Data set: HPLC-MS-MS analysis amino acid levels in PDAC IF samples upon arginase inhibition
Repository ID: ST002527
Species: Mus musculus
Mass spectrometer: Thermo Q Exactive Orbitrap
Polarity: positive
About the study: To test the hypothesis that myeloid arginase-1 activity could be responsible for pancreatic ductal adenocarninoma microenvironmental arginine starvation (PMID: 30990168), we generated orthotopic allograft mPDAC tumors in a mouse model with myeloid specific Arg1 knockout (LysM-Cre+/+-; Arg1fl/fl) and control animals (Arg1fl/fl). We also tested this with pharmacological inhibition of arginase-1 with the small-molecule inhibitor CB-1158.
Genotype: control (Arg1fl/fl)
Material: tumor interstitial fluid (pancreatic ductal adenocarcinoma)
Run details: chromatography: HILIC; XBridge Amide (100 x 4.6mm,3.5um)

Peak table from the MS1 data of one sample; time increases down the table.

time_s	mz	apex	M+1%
461	165.0507	5.0e5	12
461	155.0748	4.8e5	-
461	118.0703	4.4e5	-
461	118.0781	4.2e5	-
461	255.1840	3.9e5	-
461	225.9696	2.4e5	-
461	263.2436	2.3e5	-
461	157.0783	2.0e5	-
461	118.6852	1.6e5	-
461	144.9272	1.5e5	-
461	218.0078	1.2e5	-
461	63.0171	8.6e4	-
461	111.0590	8.3e4	-
461	202.0313	7.2e4	-
461	267.9541	6.2e4	-
461	61.0105	5.8e4	-
461	270.9822	5.4e4	-
463	320.3013	7.6e5	18
463	177.1367	5.7e5	-
463	115.0866	4.6e5	-
463	222.0547	4.5e5	-
463	222.0047	3.4e5	-
463	160.9010	2.0e5	-
463	245.1492	1.9e5	-
463	183.0613	1.3e5	-
463	328.3517	1.2e5	-
463	298.0122	1.1e5	-
463	176.8751	9.7e4	-
463	291.9966	9.7e4	-
463	151.0552	9.2e4	-
463	180.9870	8.2e4	-
463	215.0061	7.7e4	-
463	294.9287	7.1e4	-
463	291.9393	6.7e4	-
463	113.0708	6.6e4	-
463	110.0600	6.3e4	-
463	317.1140	5.8e4	-
464	218.9429	5.1e5	-
464	222.0708	3.5e5	-
464	146.0186	3.5e5	-
464	238.0445	2.2e5	-
464	181.0946	1.7e5	-
464	207.9978	1.7e5	-
464	122.9642	1.6e5	-
464	364.2445	1.3e5	-
464	234.9167	1.2e5	-
464	225.0715	1.2e5	-
464	152.9350	1.0e5	-
464	184.0452	1.0e5	-
464	196.9519	9.2e4	-
464	278.9548	9.0e4	-
464	161.9926	8.3e4	-
464	284.9716	8.2e4	-
464	214.0003	7.8e4	-
464	147.0762	6.7e4	-
464	120.1031	6.1e4	-
464	166.1071	5.8e4	-
464	191.1501	5.6e4	-
464	206.0272	5.0e4	-
464	211.9938	5.0e4	-
464	88.1120	4.9e4	-
466	186.9951	3.5e5	-
466	78.9556	3.3e5	-
466	199.0009	3.3e5	-
466	138.9381	3.2e5	-
466	191.1751	1.6e5	-
466	157.0391	1.4e5	-
466	154.1336	1.2e5	-
466	192.0240	1.1e5	-
466	206.0770	1.0e5	-
466	261.1805	9.3e4	-
466	216.0539	9.0e4	-
466	122.9451	8.7e4	-
466	96.9276	6.6e4	-
466	180.9780	6.6e4	-
466	128.9532	5.9e4	-
466	262.9809	5.3e4	-
467	200.0227	5.3e5	-
467	74.0964	5.1e5	-
467	241.0491	4.6e5	-
467	118.0763	2.6e5	-
467	182.0577	2.5e5	-
467	240.1088	2.5e5	-
467	237.9784	1.6e5	-
467	343.1829	1.4e5	-
467	117.4919	1.3e5	-
467	188.1279	1.1e5	-
467	252.9718	8.4e4	-
467	62.9818	8.1e4	-
467	247.9461	8.0e4	-
467	340.0550	7.7e4	-
467	84.0443	6.3e4	-
467	278.0640	5.8e4	-
467	208.1620	4.8e4	-
468	189.9874	7.8e5	-
468	247.2012	6.5e5	-
468	202.9690	5.4e5	-
468	183.0052	3.5e5	-
468	174.0136	3.5e5	-
468	167.0313	3.3e5	-
468	324.0813	2.4e5	-
468	308.1075	2.1e5	-
468	222.1831	1.5e5	-
468	129.0656	1.1e5	-
468	152.0704	1.0e5	-
468	300.9458	9.7e4	-
468	220.9410	8.5e4	-
468	219.1222	7.8e4	-
468	215.0396	7.5e4	-
470	205.9611	4.4e5	-
470	407.2378	2.5e5	-
470	104.0988	2.4e5	-
470	268.0196	2.3e5	-
470	189.0866	1.9e5	-
470	85.0276	1.8e5	-
470	104.0923	1.6e5	-
470	104.1425	1.5e5	-
470	205.4870	8.0e4	-
470	263.9200	6.9e4	-
470	183.0780	6.5e4	-
470	60.0804	5.8e4	-
471	252.0459	5.4e5	-
471	236.0718	4.0e5	-
471	205.1206	3.9e5	-
471	242.0187	2.4e5	-
471	233.1343	1.8e5	-
471	226.0443	1.7e5	-
471	411.1167	1.5e5	-
471	173.0813	1.5e5	-
471	144.0960	1.5e5	-
471	147.0440	1.5e5	-
471	119.0488	1.2e5	-
471	257.9931	8.6e4	-
471	227.0427	7.3e4	-
473	162.0499	7.6e5	-
473	130.0673	6.5e5	-
473	184.0378	4.5e5	-
473	168.0638	4.1e5	-
473	123.0440	3.7e5	-
473	127.0759	3.4e5	-
473	193.9978	2.7e5	-
473	104.1182	2.2e5	-
473	194.1124	2.1e5	-
473	200.0116	1.8e5	-
473	207.2062	1.8e5	-
473	74.0236	8.4e4	-
474	104.6042	2.0e5	-
474	103.6131	2.0e5	-
474	203.9318	1.5e5	-
474	202.7717	8.3e4	-
474	160.0366	7.9e4	-
474	96.0806	6.5e4	-
474	194.0478	5.6e4	-
476	307.0952	6.7e5	-
476	310.9739	2.8e5	-
476	435.9887	2.7e5	-
476	61.0286	2.4e5	-
476	295.0000	1.8e5	-
476	104.6028	1.8e5	-
476	420.0141	1.8e5	-
476	103.6143	1.7e5	-
476	196.1076	1.2e5	-
476	176.0106	1.2e5	-
476	306.0477	1.1e5	-
476	332.2209	9.4e4	-
476	174.1124	7.1e4	-
477	198.0871	3.1e5	-
477	168.0435	2.9e5	-
477	165.1262	2.5e5	-
477	246.0216	2.4e5	-
477	126.0037	1.6e5	-
477	330.0093	1.5e5	-
477	137.0789	1.1e5	-
477	76.0878	1.0e5	-
477	251.1101	8.9e4	-
478	273.0181	7.5e5	-
478	126.0143	6.2e5	-
478	189.0300	5.9e5	-
478	126.0099	2.4e5	-
478	136.0423	1.8e5	-
478	117.1020	1.6e5	-
478	126.6832	1.6e5	-
480	125.3648	2.3e5	-
480	119.0163	1.5e5	-
480	185.0587	1.5e5	-
480	125.3636	1.5e5	-
480	258.0751	1.3e5	-
480	257.1161	1.2e5	-
480	447.3460	1.0e5	-
480	184.0749	1.0e5	-
480	155.0425	9.3e4	-
480	270.0099	9.0e4	-
481	75.0755	6.5e5	-
481	295.1281	2.3e5	-
481	80.9635	2.0e5	-
481	288.9918	1.9e5	-
481	130.0218	1.6e5	-
481	144.0452	1.4e5	-
481	334.1385	1.2e5	-
481	186.0542	1.1e5	-
481	147.1172	1.1e5	-
481	164.9770	9.3e4	-
481	229.0850	8.3e4	-
481	64.9688	8.2e4	-
481	113.0707	7.3e4	-
483	105.1040	7.6e5	-
483	261.1441	6.2e5	-
483	133.0607	4.4e5	-
483	125.9732	3.8e5	-
483	252.0343	2.3e5	-
483	144.0479	1.5e5	-
483	264.1333	8.3e4	-
483	272.1253	6.7e4	-
484	126.0281	6.1e5	-
484	126.0698	3.0e5	-
484	165.9730	2.0e5	-
484	275.0140	6.0e4	-
484	204.9947	4.6e4	-
486	491.1134	7.9e5	15
486	157.0969	5.9e5	-
486	116.0642	4.8e5	-
486	163.1107	3.9e5	-
486	104.1125	3.5e5	-
486	104.1195	3.4e5	-
486	497.1271	3.3e5	-
486	104.0954	3.1e5	-
486	116.0770	2.9e5	-
486	126.6843	2.1e5	-
486	104.1429	2.1e5	-
486	116.6553	1.8e5	-
486	249.0944	1.0e5	-
486	366.0990	7.9e4	-
486	404.2051	5.3e4	-
487	388.0807	2.7e5	-
487	404.0551	1.7e5	-
487	394.0943	1.4e5	-
487	231.1333	1.0e5	-
487	103.6145	1.0e5	-
487	164.0736	8.5e4	-
487	76.0756	7.6e4	-
488	121.0872	7.4e5	-
488	176.0081	6.0e5	-
488	160.0341	4.4e5	-
488	182.0218	2.7e5	-
488	136.0617	2.4e5	-
488	269.0393	2.2e5	-
488	191.9820	1.9e5	-
488	166.0479	1.6e5	-
488	127.0500	1.3e5	-
488	451.9616	1.3e5	-
488	237.1470	1.2e5	-
488	459.0959	1.1e5	-
488	74.0721	9.7e4	-
488	142.0861	9.6e4	-
488	158.0811	9.5e4	-
488	96.0442	8.6e4	-
488	199.0387	5.5e4	-
490	355.1095	3.6e5	-
490	285.0129	2.0e5	-
490	104.1154	2.0e5	-
490	138.0548	1.2e5	-
490	127.0864	1.0e5	-
490	109.0758	1.0e5	-
490	156.0418	8.1e4	-
490	348.9295	7.2e4	-
490	393.0648	6.1e4	-
490	74.0785	5.3e4	-
490	188.0702	5.3e4	-
490	275.1597	5.1e4	-
490	91.1131	4.8e4	-
491	205.0679	3.3e5	-
491	104.1186	3.3e5	-
491	204.1338	2.2e5	-
491	104.6044	1.3e5	-
491	84.0807	1.1e5	-
491	221.0421	5.5e4	-
491	457.0196	5.4e4	-
493	116.0555	1.9e5	-
493	122.0682	1.1e5	-
493	124.0585	6.7e4	-
494	497.1392	2.1e5	21
494	224.1253	2.0e5	-
494	120.0805	1.9e5	-
494	206.0478	1.8e5	-
494	262.0811	1.6e5	-
494	377.0916	1.4e5	-
494	246.1071	1.3e5	-
494	259.0922	1.2e5	-
494	351.1082	1.1e5	-
494	207.0986	1.1e5	-
494	141.0478	8.1e4	-
494	278.0803	7.0e4	-
494	318.1901	6.2e4	-
494	279.1003	5.3e4	-
494	223.2728	4.8e4	-
494	353.9873	4.7e4	-
494	134.1060	4.4e4	-
494	274.0593	3.3e4	-
495	186.1056	7.7e5	-
495	289.1437	4.0e5	-
495	219.0262	3.6e5	-
495	215.2227	3.3e5	-
495	203.0522	3.3e5	-
495	481.1653	2.6e5	-
495	279.0471	2.5e5	-
495	263.0736	2.3e5	-
495	459.1831	2.1e5	20
495	127.0322	2.1e5	-
495	231.0931	1.9e5	-
495	288.1484	1.7e5	-
495	196.0965	1.6e5	-
495	224.0616	1.4e5	-
495	143.1177	1.1e5	-
495	110.0600	9.8e4	-
495	227.1135	8.5e4	-
495	375.0974	8.4e4	-
495	290.0331	8.3e4	-
495	257.1241	6.3e4	-
495	163.1326	6.2e4	-
495	306.0068	5.8e4	-
495	180.1017	5.7e4	-
495	203.1022	5.5e4	-
495	264.9496	5.5e4	-
495	163.0534	5.5e4	-
495	253.0746	5.2e4	-
495	180.0687	5.1e4	-
495	244.0788	5.0e4	-
495	132.1070	4.9e4	-
495	210.1316	4.8e4	-
495	302.9055	4.4e4	-
495	244.9471	4.2e4	-
495	359.1232	4.1e4	-
495	208.0875	3.7e4	-
495	272.0455	3.4e4	-
495	159.0915	3.2e4	-
495	166.1072	3.1e4	-
497	317.0552	7.0e5	14
497	227.0789	4.3e5	12
497	211.1049	2.9e5	-
497	198.0970	2.7e5	-
497	334.0817	2.5e5	17
497	215.1386	1.4e5	-
497	293.0628	9.7e4	-
497	228.9733	9.0e4	-
497	147.0772	6.8e4	-
497	89.1072	5.9e4	-
497	82.0263	5.3e4	-
497	247.1396	5.1e4	-
497	107.0743	5.1e4	-
497	140.0681	4.9e4	-
497	157.0607	4.6e4	-
497	150.0770	4.5e4	-
497	277.0890	4.4e4	-
498	189.1230	7.0e5	8
498	96.9217	3.4e5	-
498	80.9478	2.0e5	-
498	180.0862	1.7e5	-
498	98.9187	9.1e4	-
498	279.0385	6.3e4	-
498	122.0269	5.7e4	-
498	245.1062	4.1e4	-
498	184.1805	3.1e4	-
498	170.1174	2.6e4	-
500	104.1107	7.2e5	-
500	160.0967	5.0e5	6
500	203.1388	3.3e5	-
500	176.1278	2.4e5	-
500	129.1385	1.4e5	-
500	211.2730	1.3e5	-
500	180.0899	1.2e5	-
500	241.0082	6.0e4	-
500	288.0744	5.4e4	-
500	285.2166	4.4e4	-
500	402.0972	3.8e4	-
500	256.9820	3.6e4	-
500	189.0868	3.3e4	-
500	139.0865	3.2e4	-
500	165.0869	2.6e4	-
501	194.1173	3.6e5	-
501	106.0861	2.0e5	-
501	158.1649	1.4e5	-
501	60.0558	1.3e5	-
501	311.1238	6.7e4	-
501	198.0525	6.2e4	-
501	140.1180	6.0e4	-
501	301.0287	4.5e4	-
501	163.0714	4.4e4	-
501	145.0493	3.8e4	-
501	190.9713	3.7e4	-
501	304.1748	3.3e4	-
503	161.0918	2.0e5	-
503	143.0814	1.5e5	-
503	217.1180	1.3e5	-
503	181.0968	3.2e4	-
504	123.0551	7.5e5	-
504	101.0709	6.3e5	-
504	131.1177	4.7e5	-
504	213.0632	4.5e5	10
504	120.1017	2.3e5	-
504	247.1284	2.2e5	-
